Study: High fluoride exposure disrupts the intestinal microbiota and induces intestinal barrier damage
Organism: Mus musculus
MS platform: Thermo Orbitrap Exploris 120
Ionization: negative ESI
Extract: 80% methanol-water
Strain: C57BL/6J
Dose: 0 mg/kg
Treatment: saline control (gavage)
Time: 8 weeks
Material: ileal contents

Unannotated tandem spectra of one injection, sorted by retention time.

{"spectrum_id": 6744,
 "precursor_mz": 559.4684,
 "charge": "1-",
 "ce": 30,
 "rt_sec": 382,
 "mz_values": [283.264, 175.040, 284.267, 100.933, 509.343, 508.340, 224.069, 541.187, 101.934, 383.351, 80.965, 99.009, 193.050, 130.926, 523.176, 116.928, 494.191, 527.372, 99.926, 334.018, 272.970, 146.921],
 "intensity_values": [999, 915, 807, 477, 441, 271, 131, 123, 115, 80, 72, 70, 61, 55, 55, 54, 54, 52, 51, 48, 44, 44]}

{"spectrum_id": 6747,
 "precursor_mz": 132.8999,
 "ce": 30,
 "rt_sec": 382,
 "mz_values": [115.920, 132.900, 100.933, 116.920],
 "intensity_values": [999, 341, 224, 37]}

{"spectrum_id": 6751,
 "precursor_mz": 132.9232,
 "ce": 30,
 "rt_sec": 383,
 "mz_values": [115.920, 132.923, 100.933],
 "intensity_values": [999, 405, 216]}

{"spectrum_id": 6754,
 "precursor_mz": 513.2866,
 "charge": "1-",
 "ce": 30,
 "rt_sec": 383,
 "mz_values": [513.288, 445.314, 444.311, 100.933, 180.067, 57.033, 467.297, 466.290, 181.070, 401.326, 400.321, 96.960, 101.941, 369.186],
 "intensity_values": [999, 196, 59, 56, 42, 38, 21, 11, 11, 9, 7, 7, 6, 6]}

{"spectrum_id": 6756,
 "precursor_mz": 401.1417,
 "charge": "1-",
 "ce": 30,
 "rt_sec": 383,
 "mz_values": [99.926, 124.007, 100.934, 116.928, 100.926, 116.072, 101.934, 117.928, 366.123, 384.133, 84.938, 126.949, 333.074, 254.019, 253.015, 127.959, 235.004, 236.009, 293.042, 85.939, 129.966, 128.965],
 "intensity_values": [999, 587, 538, 533, 466, 304, 273, 255, 183, 113, 78, 63, 46, 46, 45, 44, 44, 43, 40, 37, 37, 35]}

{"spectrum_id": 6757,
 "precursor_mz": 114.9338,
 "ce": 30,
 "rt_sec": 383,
 "mz_values": [114.934, 99.926, 97.931],
 "intensity_values": [999, 110, 16]}

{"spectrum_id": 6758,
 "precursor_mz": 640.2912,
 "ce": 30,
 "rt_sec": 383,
 "mz_values": [116.928],
 "intensity_values": [999]}

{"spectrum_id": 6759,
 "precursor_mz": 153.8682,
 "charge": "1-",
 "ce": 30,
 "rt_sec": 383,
 "mz_values": [153.868, 124.831],
 "intensity_values": [999, 5]}

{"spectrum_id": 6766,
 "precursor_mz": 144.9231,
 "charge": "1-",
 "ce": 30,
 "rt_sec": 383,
 "mz_values": [100.933],
 "intensity_values": [999]}

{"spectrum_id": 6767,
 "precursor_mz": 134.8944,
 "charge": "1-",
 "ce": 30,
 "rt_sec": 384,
 "mz_values": [134.894, 134.868, 134.922],
 "intensity_values": [999, 23, 8]}

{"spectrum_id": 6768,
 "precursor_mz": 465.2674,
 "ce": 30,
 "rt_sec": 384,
 "mz_values": [96.960, 116.928, 421.275, 100.933],
 "intensity_values": [999, 299, 97, 94]}

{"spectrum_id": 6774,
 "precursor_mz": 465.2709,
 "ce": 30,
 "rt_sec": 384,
 "mz_values": [96.960, 116.928, 203.082, 100.933, 421.269, 99.925, 336.255],
 "intensity_values": [999, 274, 142, 103, 81, 75, 67]}

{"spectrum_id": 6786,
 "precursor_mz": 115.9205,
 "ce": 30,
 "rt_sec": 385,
 "mz_values": [115.920, 99.926],
 "intensity_values": [999, 25]}

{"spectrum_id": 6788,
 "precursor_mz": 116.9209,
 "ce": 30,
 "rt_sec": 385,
 "mz_values": [99.926],
 "intensity_values": [999]}

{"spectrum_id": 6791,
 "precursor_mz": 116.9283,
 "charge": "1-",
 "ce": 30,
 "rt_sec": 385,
 "mz_values": [116.928, 99.926],
 "intensity_values": [999, 16]}

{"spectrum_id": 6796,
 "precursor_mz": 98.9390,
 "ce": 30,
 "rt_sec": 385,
 "mz_values": [98.939, 97.931],
 "intensity_values": [999, 11]}

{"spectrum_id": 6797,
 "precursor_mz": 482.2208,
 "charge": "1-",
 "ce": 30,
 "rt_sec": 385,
 "mz_values": [116.928, 100.933, 420.221, 284.267, 482.220, 156.959, 155.975, 283.264, 402.211],
 "intensity_values": [999, 312, 300, 91, 86, 53, 41, 37, 34]}

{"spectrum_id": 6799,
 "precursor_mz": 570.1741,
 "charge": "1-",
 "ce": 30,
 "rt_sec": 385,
 "mz_values": [284.267, 283.264, 509.343, 285.270, 510.345, 224.069, 434.272, 508.341, 523.494, 134.895, 225.072],
 "intensity_values": [999, 573, 421, 134, 130, 121, 57, 44, 42, 42, 36]}

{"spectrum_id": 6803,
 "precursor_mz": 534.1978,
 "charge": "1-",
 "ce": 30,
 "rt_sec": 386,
 "mz_values": [100.933, 518.189, 101.934, 102.932, 99.009, 500.180, 471.194, 381.054, 368.046, 99.926, 116.929, 130.927, 310.283, 339.327, 147.012, 441.167, 367.044, 380.056, 286.978, 517.185, 461.118, 232.940],
 "intensity_values": [999, 458, 302, 187, 160, 153, 124, 101, 98, 94, 91, 77, 77, 70, 68, 65, 65, 61, 61, 58, 56, 56]}

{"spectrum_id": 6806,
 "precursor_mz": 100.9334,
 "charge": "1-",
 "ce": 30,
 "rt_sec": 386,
 "mz_values": [100.933, 99.926],
 "intensity_values": [999, 8]}

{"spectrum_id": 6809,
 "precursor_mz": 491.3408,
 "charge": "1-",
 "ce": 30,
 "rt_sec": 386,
 "mz_values": [433.262, 434.265],
 "intensity_values": [999, 60]}

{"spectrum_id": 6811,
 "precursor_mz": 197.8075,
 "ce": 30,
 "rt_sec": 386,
 "mz_values": [197.807, 162.839, 160.842],
 "intensity_values": [999, 614, 231]}

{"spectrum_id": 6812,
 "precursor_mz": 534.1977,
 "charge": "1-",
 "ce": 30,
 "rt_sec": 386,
 "mz_values": [100.933, 518.189, 101.934, 102.932, 99.009, 500.178, 381.052, 116.929, 471.197, 310.283, 368.048, 99.926, 232.940, 339.330, 140.011, 470.191, 517.190, 147.012, 380.059, 130.927, 189.922, 461.119],
 "intensity_values": [999, 470, 381, 221, 200, 186, 132, 128, 117, 116, 115, 106, 101, 80, 76, 74, 68, 65, 64, 64, 63, 60]}

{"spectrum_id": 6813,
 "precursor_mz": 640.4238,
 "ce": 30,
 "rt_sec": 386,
 "mz_values": [116.928, 117.928],
 "intensity_values": [999, 48]}

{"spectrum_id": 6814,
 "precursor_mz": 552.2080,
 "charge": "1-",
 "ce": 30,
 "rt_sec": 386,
 "mz_values": [116.928, 517.194, 310.237, 100.933, 152.996, 255.230, 349.301, 315.766, 249.276, 378.234, 101.051],
 "intensity_values": [999, 182, 76, 53, 49, 42, 35, 35, 35, 33, 31]}

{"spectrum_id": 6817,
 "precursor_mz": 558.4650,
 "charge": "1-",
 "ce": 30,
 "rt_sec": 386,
 "mz_values": [283.264, 508.340, 80.965, 224.069, 175.040, 284.268, 509.341, 100.933, 558.461, 283.304],
 "intensity_values": [999, 423, 114, 112, 98, 84, 58, 46, 43, 30]}

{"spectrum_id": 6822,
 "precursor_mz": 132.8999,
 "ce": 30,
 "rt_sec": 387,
 "mz_values": [115.920, 132.900, 100.933, 116.920],
 "intensity_values": [999, 327, 222, 34]}

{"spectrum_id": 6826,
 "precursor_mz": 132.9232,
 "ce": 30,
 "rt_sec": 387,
 "mz_values": [115.920, 132.923, 100.933],
 "intensity_values": [999, 427, 217]}

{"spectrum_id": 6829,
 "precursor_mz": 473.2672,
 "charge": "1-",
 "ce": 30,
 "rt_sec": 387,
 "mz_values": [61.988, 410.273, 100.934],
 "intensity_values": [999, 92, 36]}

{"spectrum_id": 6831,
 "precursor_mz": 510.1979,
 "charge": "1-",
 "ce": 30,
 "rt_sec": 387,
 "mz_values": [100.933, 494.188, 101.934, 102.931, 447.195, 99.009, 476.178, 232.940, 437.116, 432.187, 445.191, 116.928, 147.012, 464.177, 316.264, 132.922, 417.160, 148.918, 156.923, 130.926, 479.164, 204.944],
 "intensity_values": [999, 362, 337, 252, 187, 183, 152, 110, 105, 94, 94, 88, 83, 78, 72, 69, 63, 59, 57, 57, 56, 56]}
